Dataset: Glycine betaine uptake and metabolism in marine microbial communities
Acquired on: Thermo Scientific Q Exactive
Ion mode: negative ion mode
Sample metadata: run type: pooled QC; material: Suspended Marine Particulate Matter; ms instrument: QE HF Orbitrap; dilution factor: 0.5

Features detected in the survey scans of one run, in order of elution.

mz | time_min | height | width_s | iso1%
129.0912 | 3.83 | 1.3e5 | 33 | -
124.0006 | 3.83 | 1.2e5 | 6 | -
60.9739 | 3.84 | 1.3e5 | 10 | -
139.9373 | 3.84 | 1.1e5 | 11 | -
61.0092 | 3.86 | 1.9e5 | 24 | -
115.0391 | 3.86 | 1.1e5 | 25 | -
110.9748 | 3.91 | 2.4e5 | 13 | -
102.0550 | 3.91 | 1.4e5 | 12 | -
141.0006 | 3.91 | 8.1e4 | 10 | -
154.0866 | 3.91 | 8.1e4 | 11 | -
112.9982 | 3.94 | 1.5e5 | 53 | -
177.0775 | 3.94 | 1.0e5 | 12 | -
82.9530 | 3.96 | 1.6e5 | 17 | -
117.0183 | 3.97 | 1.1e5 | 8 | -
65.9973 | 3.99 | 1.5e5 | 4 | -
145.0511 | 4.00 | 6.4e5 | 4 | -
91.0291 | 4.00 | 5.5e5 | 5 | -
92.0243 | 4.00 | 3.9e5 | 5 | -
123.0554 | 4.00 | 3.7e5 | 4 | -
105.0447 | 4.00 | 3.0e5 | 6 | -
134.0352 | 4.00 | 2.9e5 | 4 | -
159.0669 | 4.00 | 2.2e5 | 5 | -
133.0510 | 4.00 | 2.0e5 | 9 | -
107.0241 | 4.00 | 1.5e5 | 7 | -
60.9668 | 4.02 | 4.7e5 | 7 | -
95.0240 | 4.02 | 1.6e5 | 8 | -
146.0716 | 4.02 | 1.1e5 | 8 | -
560.8767 | 4.04 | 1.3e5 | 9 | -
184.0069 | 4.04 | 1.3e5 | 10 | -
228.0691 | 4.07 | 2.5e5 | 25 | -
61.9982 | 4.07 | 2.1e5 | 7 | -
60.9566 | 4.08 | 3.3e5 | 15 | -
186.0065 | 4.15 | 2.6e5 | 21 | -
109.9411 | 4.15 | 7.1e4 | 8 | -
148.0508 | 4.16 | 6.1e5 | 5 | -
68.0131 | 4.16 | 6.0e5 | 6 | -
105.0448 | 4.16 | 5.8e5 | 4 | -
111.0553 | 4.16 | 5.7e5 | 6 | -
123.0554 | 4.16 | 5.6e5 | 5 | -
81.0446 | 4.16 | 5.2e5 | 7 | -
131.0354 | 4.16 | 5.2e5 | 4 | -
134.0351 | 4.16 | 5.1e5 | 5 | -
133.0511 | 4.16 | 4.9e5 | 6 | -
150.0665 | 4.16 | 4.8e5 | 5 | -
121.0509 | 4.16 | 4.7e5 | 6 | -
130.0401 | 4.16 | 4.6e5 | 3 | -
171.0670 | 4.16 | 4.5e5 | 5 | -
163.0618 | 4.16 | 4.4e5 | 13 | -
99.0189 | 4.16 | 4.2e5 | 8 | -
157.0513 | 4.16 | 4.2e5 | 7 | -
118.0401 | 4.16 | 4.0e5 | 5 | -
159.0668 | 4.16 | 3.9e5 | 6 | -
124.0507 | 4.16 | 3.3e5 | 5 | -
137.0348 | 4.16 | 2.1e5 | 33 | -
228.0651 | 4.16 | 1.9e5 | 7 | -
60.9733 | 4.16 | 1.5e5 | 8 | -
85.0284 | 4.18 | 2.2e5 | 41 | -
227.2017 | 4.18 | 1.7e5 | 33 | -
61.0269 | 4.19 | 3.0e5 | 38 | -
112.9982 | 4.21 | 1.4e5 | 41 | -
96.0080 | 4.21 | 1.1e5 | 18 | -
141.0006 | 4.24 | 9.2e4 | 11 | -
129.0912 | 4.26 | 1.1e5 | 19 | -
138.0188 | 4.26 | 1.1e5 | 12 | -
87.0077 | 4.27 | 1.1e5 | 9 | -
124.0006 | 4.29 | 1.2e5 | 21 | -
356.8852 | 4.32 | 1.2e5 | 6 | -
92.0243 | 4.37 | 6.1e5 | 5 | -
82.0287 | 4.37 | 5.5e5 | 5 | -
136.0507 | 4.37 | 5.4e5 | 5 | -
68.0130 | 4.37 | 4.9e5 | 7 | -
120.0557 | 4.37 | 4.7e5 | 6 | -
131.0354 | 4.37 | 4.4e5 | 4 | -
111.0553 | 4.37 | 4.4e5 | 6 | -
148.0508 | 4.37 | 4.1e5 | 6 | -
163.0619 | 4.37 | 4.1e5 | 9 | -
130.0402 | 4.37 | 3.9e5 | 9 | -
105.0448 | 4.37 | 3.8e5 | 9 | -
186.0781 | 4.37 | 3.8e5 | 6 | -
124.0506 | 4.37 | 3.1e5 | 6 | -
107.0240 | 4.37 | 3.0e5 | 6 | -
138.0663 | 4.37 | 2.8e5 | 7 | -
147.0668 | 4.37 | 2.8e5 | 8 | -
110.0349 | 4.37 | 2.8e5 | 4 | -
95.0240 | 4.37 | 2.4e5 | 4 | -
198.0781 | 4.37 | 1.6e5 | 7 | -
172.0624 | 4.37 | 1.5e5 | 12 | -
228.0645 | 4.40 | 2.0e5 | 12 | -
61.0170 | 4.41 | 4.8e5 | 22 | -
117.0183 | 4.41 | 1.1e5 | 15 | -
102.0550 | 4.44 | 1.1e5 | 12 | -
63.9995 | 4.46 | 1.7e5 | 8 | -
128.0343 | 4.46 | 9.0e4 | 9 | -
61.0076 | 4.49 | 1.8e5 | 23 | -
82.0399 | 4.51 | 5.7e5 | 4 | -
300.9795 | 4.51 | 3.6e5 | 5 | -
336.3280 | 4.51 | 1.1e5 | 9 | -
215.8374 | 4.54 | 1.5e5 | 12 | -
164.0347 | 4.55 | 1.5e5 | 76 | -
99.9247 | 4.55 | 1.3e5 | 10 | -
60.9672 | 4.59 | 4.1e5 | 19 | -
61.0359 | 4.62 | 3.2e5 | 213 | -
87.0077 | 4.65 | 8.9e4 | 9 | -
60.9671 | 4.66 | 2.2e5 | 7 | -
96.0080 | 4.68 | 1.5e5 | 7 | -
205.1595 | 4.70 | 3.3e5 | 106 | -
379.8819 | 4.71 | 2.0e5 | 11 | -
63.9913 | 4.71 | 1.7e5 | 13 | -
61.9913 | 4.73 | 2.2e5 | 20 | -
313.9100 | 4.74 | 1.9e5 | 16 | -
419.8745 | 4.74 | 1.2e5 | 16 | -
207.9450 | 4.74 | 1.1e5 | 5 | -
273.9176 | 4.76 | 1.8e5 | 12 | -
150.0665 | 4.78 | 6.5e5 | 5 | -
157.0512 | 4.78 | 6.4e5 | 7 | -
163.0618 | 4.78 | 6.1e5 | 5 | -
133.0511 | 4.78 | 6.1e5 | 5 | -
123.0554 | 4.78 | 6.1e5 | 4 | -
68.0130 | 4.78 | 6.1e5 | 8 | -
148.0509 | 4.78 | 6.0e5 | 5 | -
105.0448 | 4.78 | 6.0e5 | 5 | -
186.0780 | 4.78 | 6.0e5 | 5 | -
159.0669 | 4.78 | 5.5e5 | 5 | -
147.0668 | 4.78 | 5.5e5 | 7 | -
136.0507 | 4.78 | 5.1e5 | 5 | -
118.0401 | 4.78 | 4.7e5 | 5 | -
134.0351 | 4.78 | 4.2e5 | 6 | -
122.0350 | 4.78 | 3.8e5 | 6 | -
124.0507 | 4.78 | 3.7e5 | 6 | -
107.0240 | 4.78 | 3.4e5 | 7 | -
138.0664 | 4.78 | 3.3e5 | 6 | -
84.0079 | 4.78 | 2.5e5 | 7 | -
99.0189 | 4.78 | 2.0e5 | 9 | -
117.0186 | 4.78 | 1.1e5 | 8 | -
129.0912 | 4.79 | 1.4e5 | 13 | -
115.0390 | 4.81 | 2.0e5 | 30 | -
61.0046 | 4.82 | 2.3e5 | 31 | -
76.9689 | 4.82 | 1.1e5 | 8 | -
228.0595 | 4.84 | 2.1e5 | 24 | -
61.0100 | 4.84 | 2.1e5 | 15 | -
101.9798 | 4.84 | 1.4e5 | 13 | -
138.0188 | 4.84 | 1.1e5 | 27 | -
61.0272 | 4.85 | 3.1e5 | 19 | -
210.0592 | 4.85 | 1.7e5 | 35 | -
141.0005 | 4.85 | 1.2e5 | 8 | -
124.0006 | 4.85 | 9.9e4 | 22 | -
546.8248 | 4.90 | 1.1e5 | 8 | -
93.0003 | 4.93 | 6.4e5 | 17 | -
249.9705 | 4.93 | 2.1e5 | 147 | -
74.9896 | 4.95 | 1.5e5 | 11 | -
154.0867 | 5.00 | 1.1e5 | 35 | -
184.0069 | 5.00 | 8.6e4 | 10 | -
63.9995 | 5.01 | 1.5e5 | 16 | -
61.0170 | 5.03 | 5.1e5 | 16 | -
268.9249 | 5.03 | 1.5e5 | 66 | -
145.9828 | 5.06 | 1.4e5 | 69 | -
87.0076 | 5.06 | 1.0e5 | 11 | -
132.0558 | 5.08 | 6.5e5 | 9 | -
114.9352 | 5.09 | 6.5e5 | 8 | -
105.0448 | 5.09 | 3.1e5 | 9 | -
60.9792 | 5.09 | 2.7e5 | 19 | -
131.0354 | 5.09 | 2.3e5 | 11 | -
186.0781 | 5.09 | 2.2e5 | 17 | -
150.0665 | 5.09 | 1.9e5 | 7 | -
347.8864 | 5.11 | 2.7e5 | 45 | -
148.0508 | 5.13 | 2.0e5 | 10 | -
61.0269 | 5.14 | 2.8e5 | 24 | -
336.3280 | 5.16 | 1.2e5 | 13 | -
129.0912 | 5.19 | 1.3e5 | 27 | -
102.0550 | 5.19 | 8.9e4 | 13 | -
560.8767 | 5.20 | 1.7e5 | 8 | -
73.0283 | 5.24 | 2.2e5 | 218 | -
228.0555 | 5.25 | 2.0e5 | 37 | -
261.0966 | 5.25 | 1.8e5 | 24 | -
133.0511 | 5.27 | 1.9e5 | 9 | -
100.0394 | 5.27 | 7.2e4 | 9 | -
68.0131 | 5.28 | 3.1e5 | 7 | -
87.0076 | 5.28 | 1.2e5 | 9 | -
99.0189 | 5.28 | 1.2e5 | 7 | -
194.9054 | 5.31 | 3.2e5 | 7 | -
99.9247 | 5.31 | 2.2e5 | 39 | -
61.0102 | 5.33 | 1.9e5 | 11 | -
227.2017 | 5.33 | 1.4e5 | 86 | -
612.7974 | 5.38 | 1.8e5 | 35 | -
71.0127 | 5.41 | 4.1e5 | 34 | -
180.0935 | 5.42 | 2.4e5 | 25 | -
118.0401 | 5.44 | 6.1e5 | 7 | -
92.0243 | 5.44 | 5.6e5 | 9 | -
105.0448 | 5.44 | 5.5e5 | 6 | -
82.0399 | 5.44 | 5.4e5 | 4 | -
148.0508 | 5.44 | 4.7e5 | 8 | -
136.0507 | 5.44 | 4.5e5 | 7 | -
159.0669 | 5.44 | 4.3e5 | 7 | -
134.0463 | 5.44 | 4.1e5 | 26 | -
163.0618 | 5.44 | 3.9e5 | 9 | -
134.0351 | 5.44 | 3.5e5 | 7 | -
150.0665 | 5.44 | 2.9e5 | 8 | -
123.0554 | 5.44 | 2.9e5 | 9 | -
110.0349 | 5.44 | 2.4e5 | 7 | -
124.0507 | 5.44 | 2.0e5 | 11 | -
356.8853 | 5.44 | 8.7e4 | 9 | -
300.9800 | 5.45 | 2.2e5 | 7 | -
111.0553 | 5.45 | 1.7e5 | 16 | -
138.0663 | 5.45 | 1.7e5 | 6 | -
61.0269 | 5.47 | 3.1e5 | 13 | -
546.8258 | 5.47 | 1.3e5 | 9 | -
180.0897 | 5.47 | 1.2e5 | 6 | -
112.9982 | 5.48 | 1.4e5 | 48 | -
178.0806 | 5.50 | 1.1e5 | 18 | -
103.9979 | 5.51 | 2.6e5 | 6 | -
146.9652 | 5.51 | 1.1e5 | 6 | -
115.0390 | 5.51 | 9.7e4 | 6 | -
60.9814 | 5.55 | 3.2e5 | 19 | -
194.9055 | 5.55 | 1.1e5 | 34 | -
60.9566 | 5.56 | 3.7e5 | 39 | -
60.9667 | 5.56 | 2.5e5 | 28 | -
99.0189 | 5.59 | 2.0e5 | 13 | -
256.2366 | 5.61 | 2.8e5 | 85 | -
130.0402 | 5.62 | 2.4e5 | 4 | -
118.0401 | 5.62 | 2.3e5 | 8 | -
132.0558 | 5.64 | 5.9e5 | 10 | -
145.0512 | 5.64 | 5.1e5 | 5 | -
82.0287 | 5.64 | 3.9e5 | 6 | -
65.0134 | 5.64 | 3.2e5 | 7 | -
68.0130 | 5.64 | 2.6e5 | 17 | -
163.0618 | 5.64 | 2.4e5 | 17 | -
111.0554 | 5.64 | 2.2e5 | 10 | -
101.0234 | 5.64 | 9.7e4 | 12 | -
336.3279 | 5.64 | 9.5e4 | 15 | -
61.0270 | 5.67 | 3.8e5 | 24 | -
367.8826 | 5.69 | 3.2e5 | 19 | -
82.0399 | 5.72 | 5.4e5 | 4 | -
107.0241 | 5.72 | 1.6e5 | 15 | -
239.1402 | 5.76 | 1.2e5 | 7 | -
124.0007 | 5.76 | 1.1e5 | 5 | -
89.0233 | 5.76 | 7.5e4 | 6 | -
112.9982 | 5.79 | 1.0e5 | 12 | -
228.0514 | 5.86 | 2.1e5 | 33 | -
61.0269 | 5.87 | 3.4e5 | 7 | -
61.0083 | 5.87 | 1.4e5 | 5 | -
546.8258 | 5.92 | 1.4e5 | 16 | -
102.0551 | 5.92 | 9.2e4 | 6 | -
114.0186 | 5.93 | 1.1e5 | 10 | -
100.0394 | 5.93 | 9.0e4 | 9 | -
164.0346 | 5.95 | 1.5e5 | 104 | -
300.9799 | 5.95 | 1.5e5 | 13 | -
183.9739 | 6.00 | 5.5e5 | 19 | -
61.0270 | 6.01 | 3.0e5 | 11 | -
145.9828 | 6.01 | 1.2e5 | 25 | -
148.0508 | 6.03 | 6.4e5 | 5 | -
130.0402 | 6.03 | 6.3e5 | 5 | -
157.0512 | 6.03 | 6.2e5 | 5 | -
159.0669 | 6.03 | 5.9e5 | 6 | -
186.0782 | 6.03 | 5.8e5 | 5 | -
147.0668 | 6.03 | 5.8e5 | 6 | -
171.0670 | 6.03 | 5.8e5 | 5 | -
123.0554 | 6.03 | 5.7e5 | 5 | -
65.0134 | 6.03 | 5.6e5 | 6 | -
105.0448 | 6.03 | 5.4e5 | 5 | -
134.0351 | 6.03 | 5.2e5 | 4 | -
118.0401 | 6.03 | 5.1e5 | 5 | -
133.0511 | 6.03 | 4.9e5 | 6 | -
150.0665 | 6.03 | 4.7e5 | 5 | -
111.0554 | 6.03 | 4.2e5 | 6 | -
81.0447 | 6.03 | 3.8e5 | 4 | -
82.0287 | 6.03 | 3.6e5 | 12 | -
138.0664 | 6.03 | 3.1e5 | 9 | -
124.0507 | 6.03 | 2.8e5 | 6 | -
111.0190 | 6.03 | 1.3e5 | 23 | -
60.9671 | 6.06 | 4.7e5 | 8 | -
228.0474 | 6.06 | 1.9e5 | 40 | -
96.0081 | 6.07 | 1.1e5 | 11 | -
87.0077 | 6.07 | 1.0e5 | 5 | -
60.9664 | 6.10 | 4.2e5 | 16 | -
63.9995 | 6.10 | 1.3e5 | 4 | -
115.0391 | 6.15 | 1.2e5 | 12 | -
141.0005 | 6.15 | 7.3e4 | 6 | -
390.9812 | 6.16 | 1.0e5 | 16 | -
239.1402 | 6.19 | 1.1e5 | 13 | -
560.8774 | 6.19 | 9.4e4 | 8 | -
139.0584 | 6.21 | 3.3e5 | 25 | -
130.0401 | 6.21 | 2.2e5 | 9 | -
148.0508 | 6.21 | 1.6e5 | 7 | -
95.0240 | 6.21 | 1.4e5 | 6 | -
367.8827 | 6.21 | 1.2e5 | 5 | -
101.0233 | 6.21 | 9.5e4 | 13 | -
61.0170 | 6.22 | 5.4e5 | 6 | -
61.0090 | 6.24 | 2.3e5 | 20 | -
60.9732 | 6.24 | 1.6e5 | 4 | -
129.0548 | 6.24 | 9.4e4 | 6 | -
325.0091 | 6.25 | 1.6e5 | 17 | -
112.9982 | 6.27 | 1.1e5 | 43 | -
285.0165 | 6.30 | 1.4e5 | 23 | -
118.0401 | 6.30 | 1.2e5 | 8 | -
107.0241 | 6.30 | 8.4e4 | 7 | -
61.0038 | 6.31 | 3.0e5 | 6 | -
61.0050 | 6.31 | 2.1e5 | 13 | -
61.0170 | 6.33 | 4.6e5 | 5 | -
157.0512 | 6.33 | 1.4e5 | 5 | -
129.0912 | 6.33 | 1.4e5 | 110 | -
131.0354 | 6.33 | 1.2e5 | 6 | -
125.8991 | 6.33 | 1.1e5 | 24 | -
194.9055 | 6.33 | 1.0e5 | 11 | -
61.9982 | 6.36 | 2.0e5 | 43 | -
99.9247 | 6.36 | 1.3e5 | 20 | -
138.0188 | 6.36 | 1.1e5 | 16 | -
89.0233 | 6.44 | 6.3e5 | 31 | -
135.9443 | 6.44 | 5.1e5 | 51 | -
228.0431 | 6.45 | 2.0e5 | 15 | -
60.9569 | 6.47 | 2.6e5 | 7 | -
68.0131 | 6.48 | 2.7e5 | 10 | -
124.0507 | 6.48 | 2.0e5 | 20 | -
110.0349 | 6.48 | 1.8e5 | 7 | -
122.0350 | 6.48 | 1.8e5 | 22 | -
114.0186 | 6.48 | 1.5e5 | 7 | -
61.0097 | 6.50 | 1.8e5 | 21 | -
228.0455 | 6.50 | 1.8e5 | 9 | -
138.0664 | 6.51 | 2.0e5 | 26 | -
99.0189 | 6.51 | 1.9e5 | 12 | -
97.0396 | 6.51 | 1.0e5 | 13 | -
96.0556 | 6.51 | 9.9e4 | 7 | -
81.0446 | 6.53 | 1.9e5 | 9 | -
193.0503 | 6.53 | 1.7e5 | 87 | -
60.9782 | 6.54 | 2.1e5 | 26 | -
154.0866 | 6.54 | 1.3e5 | 64 | -
180.9575 | 6.54 | 1.3e5 | 8 | -
145.9827 | 6.54 | 1.1e5 | 16 | -
146.0240 | 6.54 | 9.3e4 | 6 | -
210.0592 | 6.56 | 1.8e5 | 30 | -
300.9800 | 6.57 | 2.1e5 | 8 | -
146.0716 | 6.61 | 1.4e5 | 10 | -
612.7974 | 6.61 | 1.3e5 | 15 | -
91.0291 | 6.62 | 6.4e5 | 5 | -
145.0511 | 6.62 | 5.6e5 | 5 | -
130.0401 | 6.62 | 5.0e5 | 4 | -
163.0618 | 6.62 | 4.5e5 | 4 | -
120.0557 | 6.62 | 4.2e5 | 4 | -
121.0510 | 6.62 | 3.9e5 | 15 | -
133.0510 | 6.62 | 3.9e5 | 9 | -
148.0508 | 6.62 | 3.7e5 | 12 | -
92.0243 | 6.62 | 3.7e5 | 10 | -
171.0669 | 6.62 | 3.3e5 | 4 | -
157.0512 | 6.62 | 3.1e5 | 7 | -
118.0401 | 6.62 | 3.0e5 | 11 | -
159.0667 | 6.62 | 3.0e5 | 12 | -
147.0668 | 6.62 | 2.8e5 | 9 | -
134.0351 | 6.62 | 2.6e5 | 18 | -
186.0781 | 6.62 | 2.6e5 | 11 | -
131.0354 | 6.62 | 2.4e5 | 21 | -
136.0507 | 6.62 | 2.3e5 | 28 | -
175.0620 | 6.62 | 2.1e5 | 15 | -
189.0776 | 6.62 | 1.9e5 | 10 | -
144.0559 | 6.62 | 1.8e5 | 6 | -
162.0667 | 6.62 | 1.6e5 | 12 | -
96.0555 | 6.62 | 1.4e5 | 12 | -
198.0781 | 6.62 | 1.4e5 | 17 | -
184.0070 | 6.62 | 1.1e5 | 9 | -
187.0619 | 6.62 | 8.6e4 | 8 | -
60.8696 | 6.64 | 5.6e5 | 5 | -
61.0170 | 6.64 | 3.4e5 | 19 | -
102.0550 | 6.67 | 1.2e5 | 8 | -
60.9671 | 6.69 | 3.7e5 | 6 | -
61.0270 | 6.69 | 3.1e5 | 82 | -
227.2016 | 6.69 | 1.2e5 | 37 | -
61.9981 | 6.72 | 2.0e5 | 10 | -
228.0427 | 6.72 | 2.0e5 | 25 | -
95.9791 | 6.72 | 1.1e5 | 7 | -
180.9576 | 6.72 | 9.8e4 | 7 | -
339.9046 | 6.75 | 6.2e5 | 300 | -
61.0056 | 6.75 | 1.8e5 | 9 | -
400.8686 | 6.78 | 6.5e5 | 43 | -
300.9798 | 6.78 | 2.7e5 | 7 | -
367.8826 | 6.80 | 2.6e5 | 15 | -
612.7977 | 6.80 | 1.7e5 | 16 | -
560.8768 | 6.81 | 1.9e5 | 26 | -
146.9651 | 6.81 | 1.5e5 | 33 | -
102.0550 | 6.83 | 1.2e5 | 12 | -
99.9248 | 6.83 | 1.2e5 | 10 | -
60.9670 | 6.85 | 3.6e5 | 10 | -
356.8855 | 6.86 | 1.3e5 | 11 | -
114.9352 | 6.88 | 6.2e5 | 14 | -
199.1700 | 6.88 | 2.0e5 | 18 | -
112.9982 | 6.88 | 1.4e5 | 21 | -
237.1245 | 6.89 | 4.4e5 | 179 | -
347.8863 | 6.89 | 2.4e5 | 36 | -
99.0189 | 6.89 | 1.3e5 | 16 | -
117.0184 | 6.89 | 1.2e5 | 10 | -
506.8329 | 6.91 | 2.2e5 | 44 | -
440.8611 | 6.93 | 2.7e5 | 49 | -
210.0592 | 6.93 | 1.5e5 | 28 | -
239.1401 | 6.93 | 1.2e5 | 29 | -
180.9576 | 6.93 | 1.0e5 | 10 | -
268.9249 | 6.94 | 1.9e5 | 58 | -
87.0077 | 6.96 | 9.6e4 | 12 | -
125.8989 | 6.97 | 1.5e5 | 41 | -
312.9023 | 6.97 | 1.3e5 | 34 | -
164.0710 | 6.97 | 1.2e5 | 16 | -
76.9688 | 6.99 | 1.3e5 | 35 | -
141.0006 | 6.99 | 1.2e5 | 8 | -
300.9799 | 7.00 | 1.5e5 | 9 | -
